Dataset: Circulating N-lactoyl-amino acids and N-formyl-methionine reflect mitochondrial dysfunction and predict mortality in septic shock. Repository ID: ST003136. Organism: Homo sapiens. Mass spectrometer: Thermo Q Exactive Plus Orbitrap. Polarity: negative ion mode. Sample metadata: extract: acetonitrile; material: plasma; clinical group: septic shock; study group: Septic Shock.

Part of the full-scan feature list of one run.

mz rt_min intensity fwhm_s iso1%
348.130 5.21 5.0e5 5 -
290.088 5.21 4.8e5 8 -
243.124 5.21 4.7e5 3 -
135.014 5.21 4.2e5 8 -
327.081 5.21 3.5e5 5 -
353.120 5.21 3.3e5 7 -
195.033 5.21 3.3e5 13 -
156.027 5.21 3.2e5 9 -
223.020 5.21 3.0e5 13 -
127.051 5.21 2.8e5 5 -
225.088 5.21 2.7e5 14 -
553.189 5.21 2.5e5 7 -
133.014 5.21 2.0e5 17 -
378.150 5.21 2.0e5 5 -
211.061 5.23 1.3e6 5 -
204.088 5.23 1.3e6 5 -
661.329 5.23 1.1e6 5 -
176.056 5.23 1.0e6 9 -
265.093 5.23 6.1e5 5 -
142.014 5.23 5.5e5 15 -
207.051 5.23 3.6e5 10 -
264.055 5.23 3.1e5 3 -
100.004 5.23 2.2e5 5 -
387.166 5.23 1.7e5 7 -
503.143 5.23 1.3e5 8 -
106.059 5.23 1.2e5 15 -
278.070 5.24 1.1e6 5 -
112.052 5.24 9.2e5 50 -
287.088 5.24 6.1e5 5 -
126.020 5.24 5.5e5 5 -
411.127 5.24 4.7e5 3 -
287.039 5.24 4.6e5 6 -
168.981 5.24 3.2e5 3 -
253.093 5.24 2.7e5 7 -
111.016 5.24 2.0e5 6 -
125.018 5.24 1.7e5 5 -
129.056 5.24 1.4e5 22 -
117.929 5.24 1.3e5 6 -
207.956 5.26 1.2e6 5 -
183.016 5.26 9.6e5 8 -
